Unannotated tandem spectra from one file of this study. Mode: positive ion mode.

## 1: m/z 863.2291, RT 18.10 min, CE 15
ProductMz | intensity
451.0908 | 100
391.0700 | 88
433.0805 | 20
317.0699 | 18
335.0802 | 9
293.0693 | 7
260.9963 | 5
259.0653 | 5
387.7972 | 5
319.9882 | 5

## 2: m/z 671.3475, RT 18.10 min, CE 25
ProductMz | intensity
178.2294 | 100
219.7823 | 66
218.1396 | 63
497.6833 | 63
635.5464 | 61
535.4641 | 60
120.0595 | 59
427.8182 | 56
570.5199 | 56
77.9150 | 55

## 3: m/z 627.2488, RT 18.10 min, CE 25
ProductMz | intensity
451.2162 | 100
627.2491 | 7

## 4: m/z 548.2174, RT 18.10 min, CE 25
ProductMz | intensity
233.1542 | 100
443.1421 | 26
427.1963 | 15
548.2183 | 10
251.1652 | 9
371.9727 | 7
409.1874 | 6
461.1529 | 5
248.0250 | 4
195.9599 | 4

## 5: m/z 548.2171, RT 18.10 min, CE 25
ProductMz | intensity
233.1539 | 100
427.1967 | 15
251.1644 | 14
443.1421 | 13
409.1864 | 12
461.1506 | 5
548.2176 | 2

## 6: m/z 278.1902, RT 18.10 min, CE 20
ProductMz | intensity
278.1903 | 100
211.0642 | 1
149.0232 | 1

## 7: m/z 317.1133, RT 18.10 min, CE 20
ProductMz | intensity
170.0593 | 100
248.9003 | 7
293.8982 | 6
171.0621 | 5
252.8726 | 5
266.9108 | 4
270.9063 | 4
299.2005 | 3
155.0694 | 3
221.9130 | 3

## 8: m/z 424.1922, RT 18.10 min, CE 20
ProductMz | intensity
303.1709 | 100
180.1024 | 23
383.0111 | 7
251.8993 | 6
407.1337 | 4
195.1385 | 4
269.9098 | 4
316.1414 | 4
203.0442 | 4
57.0441 | 4

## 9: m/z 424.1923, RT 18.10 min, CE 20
ProductMz | intensity
303.1708 | 100
180.1022 | 22
213.1489 | 4
195.1383 | 4
383.0292 | 4
248.1280 | 3
231.1017 | 3
249.1118 | 3
207.1028 | 3
384.0074 | 3

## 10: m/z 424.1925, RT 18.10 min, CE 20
ProductMz | intensity
303.1708 | 100
180.1022 | 27
248.1284 | 6
195.1385 | 5
249.1123 | 4
303.1911 | 4
383.0285 | 4
407.1354 | 3
231.1028 | 3
114.8831 | 3

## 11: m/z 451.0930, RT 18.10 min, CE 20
ProductMz | intensity
317.0703 | 100
293.0702 | 33
275.0596 | 30
335.0809 | 25
275.1620 | 9
391.0708 | 8
433.0815 | 7
333.0655 | 3
219.0727 | 3
273.1681 | 3

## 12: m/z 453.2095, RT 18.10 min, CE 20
ProductMz | intensity
453.2098 | 100
277.1414 | 9
407.1028 | 9
405.0850 | 5
54.8916 | 4
247.8684 | 4
444.8717 | 4
170.0487 | 4
338.3917 | 4
248.0941 | 4

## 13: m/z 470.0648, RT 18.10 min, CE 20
ProductMz | intensity
336.0411 | 100
308.0458 | 29
354.0518 | 26
360.0409 | 18
378.0528 | 9
294.0299 | 9
470.0650 | 7
452.0527 | 5
95.0491 | 4
410.0414 | 4

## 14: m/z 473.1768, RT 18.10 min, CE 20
ProductMz | intensity
191.1070 | 100
297.1680 | 70
395.1346 | 61
413.0541 | 29
339.0523 | 18
61.0398 | 17
339.0351 | 12
377.1240 | 8
315.0527 | 8
219.1024 | 7

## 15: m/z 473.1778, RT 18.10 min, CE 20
ProductMz | intensity
191.1067 | 100
297.1673 | 79
395.1339 | 78
413.0521 | 46
339.0516 | 44
297.0410 | 17
61.0398 | 17
377.1233 | 13
473.1738 | 11
279.1589 | 11

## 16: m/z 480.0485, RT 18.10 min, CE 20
ProductMz | intensity
359.0789 | 100
439.0359 | 44
364.0356 | 29
457.0468 | 20
376.0358 | 11
439.0738 | 9
421.0633 | 8
392.0304 | 8
404.0307 | 7
304.1544 | 6

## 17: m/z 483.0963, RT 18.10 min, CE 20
ProductMz | intensity
308.0460 | 100
326.0568 | 48
158.9727 | 11
177.9673 | 9
307.0473 | 7
320.0458 | 7
442.1063 | 6
247.0248 | 5
104.8989 | 5
460.0781 | 5

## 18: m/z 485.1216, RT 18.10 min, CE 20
ProductMz | intensity
309.0901 | 100
114.0660 | 3
485.1227 | 3
178.2262 | 2

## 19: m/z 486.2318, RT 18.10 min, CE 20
ProductMz | intensity
486.2330 | 100
310.1412 | 23
293.1273 | 19
178.2263 | 16
85.0283 | 10
310.0498 | 7
463.1508 | 7
427.0675 | 6
439.8434 | 6
468.2237 | 6

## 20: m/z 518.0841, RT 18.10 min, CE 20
ProductMz | intensity
384.0618 | 100
360.0617 | 27
342.0511 | 27
402.0715 | 11
298.0620 | 10
178.2265 | 10
324.0413 | 9
438.0730 | 8
195.0653 | 8
280.0501 | 7

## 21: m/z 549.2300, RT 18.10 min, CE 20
ProductMz | intensity
549.2313 | 100
373.1990 | 19
178.2290 | 8
225.0844 | 6
366.9244 | 6
371.8784 | 5
263.2542 | 5
391.0700 | 5
454.7504 | 5
340.0342 | 5

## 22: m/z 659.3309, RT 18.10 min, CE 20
ProductMz | intensity
182.1178 | 100
659.3328 | 43
377.1297 | 6
643.8351 | 6
145.8927 | 6
555.1115 | 6
495.4654 | 5
164.9082 | 5
83.0982 | 5
114.0660 | 5

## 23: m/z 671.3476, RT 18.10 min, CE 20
ProductMz | intensity
178.2251 | 100
280.8238 | 60
474.4505 | 54
294.2356 | 53
586.7480 | 52
269.0547 | 51
301.8801 | 50
518.7597 | 37
56.9382 | 28

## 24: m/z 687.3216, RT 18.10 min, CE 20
ProductMz | intensity
687.3201 | 100
352.9005 | 4
473.1218 | 4
337.3184 | 4
77.9643 | 4
288.2758 | 4
591.6023 | 4
385.8455 | 4
83.9403 | 3
230.2471 | 3

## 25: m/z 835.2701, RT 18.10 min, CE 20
ProductMz | intensity
483.2061 | 100
437.1119 | 21
377.0917 | 20
465.1957 | 16
357.1014 | 10
347.0810 | 5
483.1660 | 5
419.1019 | 4
178.2247 | 4
261.0804 | 3

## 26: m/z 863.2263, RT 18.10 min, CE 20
ProductMz | intensity
391.0702 | 100
317.0699 | 64
451.0912 | 44
433.0816 | 31
335.0799 | 19
293.0699 | 8
275.0596 | 7
178.2263 | 7
781.2927 | 5
346.8167 | 5

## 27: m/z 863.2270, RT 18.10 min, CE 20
ProductMz | intensity
391.0702 | 100
317.0696 | 62
451.0909 | 38
433.0793 | 25
335.0805 | 14
293.0702 | 9
275.0593 | 7
746.8271 | 5
344.9139 | 5
687.6525 | 5

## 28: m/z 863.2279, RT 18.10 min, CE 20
ProductMz | intensity
391.0703 | 100
317.0698 | 71
451.0913 | 45
433.0808 | 24
335.0806 | 20
275.0602 | 14
293.0686 | 11
197.0263 | 7
558.1857 | 7
392.9261 | 7

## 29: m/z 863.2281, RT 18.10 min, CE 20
ProductMz | intensity
391.0710 | 100
317.0702 | 78
451.0914 | 53
433.0811 | 29
335.0812 | 11
293.0714 | 9
275.0593 | 6
227.1024 | 4
590.6838 | 4
253.8271 | 4

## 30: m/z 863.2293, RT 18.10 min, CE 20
ProductMz | intensity
391.0709 | 100
317.0705 | 70
451.0923 | 50
433.0811 | 35
335.0814 | 18
178.2278 | 17
293.0705 | 15
275.0602 | 10
778.1961 | 5
399.4035 | 5

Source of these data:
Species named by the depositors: Homo sapiens
Dataset: Recurrent unidentified spectra of human urine (consensus spectra)
